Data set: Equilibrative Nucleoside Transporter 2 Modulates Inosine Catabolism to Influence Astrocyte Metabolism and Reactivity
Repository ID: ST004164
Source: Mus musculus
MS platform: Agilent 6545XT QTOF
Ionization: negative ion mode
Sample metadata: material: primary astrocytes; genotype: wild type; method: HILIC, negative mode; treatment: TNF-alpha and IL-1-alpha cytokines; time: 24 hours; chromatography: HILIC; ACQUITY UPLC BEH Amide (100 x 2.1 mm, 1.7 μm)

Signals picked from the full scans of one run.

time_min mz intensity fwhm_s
7.71 85.0 5.6e2 21
7.75 62.0 5.8e2 99
7.76 165.0 7.4e2 199
7.77 79.0 1.5e3 7
7.78 176.9 1.0e3 232
7.79 121.0 2.1e3 26
7.83 79.0 1.2e3 2
7.87 79.0 1.4e3 3
7.87 197.0 1.2e3 10
7.89 234.0 7.2e2 20
7.94 194.9 2.0e3 191
8.00 197.0 1.1e3 5
8.02 79.0 1.3e3 5
8.04 195.9 4.2e2 52
8.06 197.0 1.3e3 7
8.07 121.0 2.0e3 114
8.07 79.0 1.2e3 3
8.08 85.0 6.3e2 24
8.15 197.0 1.3e3 5
8.17 79.0 1.1e3 8
8.26 197.0 1.1e3 5
8.35 197.0 1.1e3 4
8.35 234.0 7.5e2 12
8.37 79.0 1.1e3 9
8.38 197.0 1.3e3 5
8.40 252.0 3.9e2 24
8.44 79.0 1.0e3 2
8.45 85.0 5.2e2 22
8.47 435.1 1.2e3 40
8.47 259.6 4.9e2 37
8.51 79.0 1.2e3 5
8.52 292.9 3.6e2 7
8.55 234.0 6.4e2 4
8.58 197.0 1.2e3 3
8.59 97.0 4.0e2 10
8.61 234.0 7.7e2 15
8.61 174.0 6.3e2 238
8.62 683.3 1.1e3 18
8.63 173.0 6.4e3 243
8.64 175.0 5.5e2 233
8.66 684.3 4.5e2 8
8.67 154.9 5.1e3 239
8.68 179.0 3.9e2 13
8.71 197.0 1.4e3 19
8.71 79.0 9.0e2 7
8.75 85.0 4.7e2 56
8.76 136.9 1.5e3 240
8.80 79.0 1.1e3 8
8.88 79.0 9.7e2 2
8.88 156.9 4.5e2 185
8.89 179.0 4.1e2 33
8.91 234.0 5.9e2 7
8.92 155.9 6.1e2 175
8.96 197.0 1.2e3 3
8.98 483.4 4.2e2 18
9.02 234.0 6.7e2 4
9.02 197.0 1.3e3 6
9.02 79.0 9.2e2 15
9.09 234.0 6.8e2 3
9.18 234.0 5.7e2 4
9.20 120.0 4.3e2 3
9.21 234.0 5.8e2 2
9.22 79.0 9.7e2 8
9.30 120.0 4.0e2 3
9.32 79.0 9.5e2 5
9.33 197.0 1.2e3 7
9.34 234.0 6.0e2 5
9.39 234.0 6.6e2 9
9.44 265.1 3.8e2 20
9.46 97.0 3.8e2 13
9.48 120.0 4.9e2 9
9.51 120.0 4.1e2 3
9.51 478.1 3.7e2 38
9.52 197.0 1.2e3 11
9.55 234.0 7.2e2 7
9.55 62.0 5.0e2 45
9.55 120.0 4.4e2 6
9.61 197.0 9.8e2 2
9.63 79.0 8.7e2 19
9.63 120.0 4.0e2 2
9.65 83.0 3.8e2 12
9.67 234.0 6.8e2 5
9.68 120.0 4.2e2 4
9.70 197.0 1.3e3 8
9.73 234.0 5.4e2 5
9.74 508.1 3.6e2 2
9.77 197.0 1.2e3 2
9.77 79.0 7.8e2 6
9.80 197.0 1.1e3 3
9.81 234.0 7.0e2 5
9.85 120.0 5.0e2 6
9.86 265.1 3.8e2 15
9.88 463.1 4.6e2 18
9.93 234.0 6.1e2 5
9.93 120.0 5.2e2 14
9.95 79.0 7.2e2 12
9.97 232.9 1.5e3 217
9.97 484.1 4.2e2 8
10.01 234.0 5.5e2 3
10.01 508.1 3.9e2 48
10.09 234.0 7.6e2 5
10.11 197.0 1.2e3 12
10.13 79.0 7.7e2 13
10.15 272.9 5.3e2 234
10.15 62.0 4.7e2 76
10.16 234.0 6.3e2 6
10.20 303.5 3.8e2 30
10.30 234.0 6.2e2 5
10.33 517.1 3.6e2 6
10.36 179.0 3.6e2 24
10.39 197.0 1.2e3 15
10.40 234.0 6.9e2 6
10.40 79.0 6.8e2 23
10.43 516.6 4.8e2 49
10.44 77.0 9.8e3 340
10.45 234.0 6.7e2 3
10.49 120.0 4.9e2 3
10.49 111.0 4.4e2 9
10.50 197.0 1.0e3 2
10.51 234.0 6.6e2 8
10.53 120.0 4.5e2 3
10.57 85.0 3.9e2 20
10.60 179.0 3.7e2 20
10.63 234.0 6.5e2 4
10.70 233.0 3.8e2 29
10.72 469.1 4.4e2 21
10.74 234.0 7.5e2 6
10.74 79.0 5.8e2 9
10.75 120.0 5.0e2 15
10.77 78.0 7.2e2 237
10.77 79.0 6.5e2 15
10.79 79.0 4.5e2 3
10.81 197.0 1.1e3 10
10.82 199.0 5.0e2 220
10.85 469.1 5.3e2 8
10.86 197.0 1.0e3 6
10.88 79.0 5.1e2 2
10.89 120.0 5.2e2 7
10.92 234.0 8.0e2 5
10.95 121.0 2.0e3 125
10.96 234.0 6.9e2 5
10.97 79.0 5.7e2 6
10.98 469.1 4.3e2 8
11.00 79.0 5.7e2 8
11.01 120.0 5.3e2 7
11.02 197.0 1.2e3 5
11.05 95.0 2.1e3 332
11.05 197.0 1.2e3 10
11.08 234.0 7.2e2 9
11.12 79.0 6.3e2 11
11.17 79.0 6.1e2 10
11.20 111.0 3.7e2 8
11.25 234.0 7.6e2 4
11.25 120.0 6.8e2 11
11.26 463.1 5.1e2 81
11.29 234.0 8.7e2 8
11.30 257.0 4.9e2 175
11.30 79.0 5.7e2 12
11.31 463.0 6.4e2 2
11.34 463.0 4.8e2 2
11.35 478.4 4.4e2 75
11.36 197.0 1.2e3 22
11.36 189.0 6.9e2 72
11.37 79.0 6.0e2 17
11.37 281.1 3.7e2 10
11.39 336.9 1.2e3 25
11.39 463.0 5.5e2 3
11.39 483.1 3.8e2 6
11.40 120.0 7.8e2 4
11.40 258.9 6.3e2 182
11.40 292.9 5.5e2 177
11.41 463.1 5.3e2 6
11.42 233.0 4.6e2 43
11.43 120.0 6.6e2 2
11.43 469.4 4.0e2 12
11.43 372.1 3.6e2 12
11.44 436.1 8.1e2 46
11.45 147.0 1.2e3 235
11.45 469.1 5.4e2 66
11.45 260.1 4.6e2 36
11.46 79.0 5.0e2 17
11.48 516.6 6.6e2 97
11.48 344.0 6.3e2 92
11.49 435.1 3.7e3 137
11.49 163.1 4.1e2 24
11.49 484.4 3.9e2 14
11.50 252.0 1.1e3 62
11.52 303.5 5.1e2 95
11.53 120.0 7.6e2 4
11.53 208.0 7.5e2 46
11.55 426.1 6.9e2 46
11.55 164.0 2.2e3 78
11.55 463.0 6.2e2 4
11.55 489.4 4.7e2 72
11.57 347.1 4.5e2 83
11.57 373.1 3.6e2 17
11.58 517.1 5.3e2 94
11.58 489.7 4.2e2 46
11.59 483.7 9.6e2 66
11.59 467.0 3.9e2 17
11.59 301.0 3.9e2 20
11.59 251.0 4.6e2 23
11.59 247.1 3.7e2 21
11.60 259.6 1.2e3 44
11.60 62.0 4.0e2 16
11.60 525.6 4.0e2 38
11.64 463.1 7.8e2 6
11.65 120.0 7.0e2 8
11.65 416.1 5.0e2 57
11.65 468.7 4.4e2 54
11.65 281.1 3.8e2 10
11.68 484.1 6.7e2 40
11.69 197.0 9.4e2 28
11.69 417.1 8.1e2 140
11.76 608.1 3.6e2 33
11.77 120.0 7.3e2 8
11.77 463.1 6.7e2 7
11.77 489.1 3.7e2 10
11.79 483.4 8.8e2 69
11.83 508.6 4.0e2 75
11.84 477.4 5.1e2 81
11.86 265.1 4.1e2 102
11.87 260.1 3.6e2 10
11.88 146.0 1.5e4 333
11.90 617.1 3.6e2 56
11.91 463.4 4.6e2 57
11.91 484.4 3.8e2 25
11.92 79.0 3.7e2 10
11.93 477.7 9.4e2 92
11.95 478.1 8.2e2 77
11.97 120.0 6.1e2 19
12.09 147.0 1.3e3 106
12.15 463.1 5.1e2 4
12.19 100.9 3.7e3 77
12.19 120.0 3.7e2 23
12.24 85.0 3.8e2 6
12.30 98.9 1.5e4 67
12.30 508.1 7.2e2 81
12.31 83.0 9.8e2 44
12.34 463.1 3.9e2 12
12.43 85.0 3.7e2 13
12.45 463.1 4.3e2 5
12.53 126.9 3.8e2 4
12.57 99.0 3.8e2 5
12.62 190.0 6.5e3 135
12.67 78.0 3.7e2 13
12.70 66.0 1.5e3 113
12.86 234.0 2.2e3 110
12.96 483.4 4.2e2 14
13.01 99.0 3.7e2 26
13.49 477.7 4.0e2 5
13.53 131.0 3.7e2 5
13.77 69.0 3.8e2 9
13.96 73.0 5.2e2 99
14.10 73.0 4.4e2 23
14.11 69.0 3.8e2 9
14.55 73.0 3.9e2 14
14.88 73.0 3.8e2 55
15.14 69.0 4.0e2 6
15.83 73.0 4.1e2 11
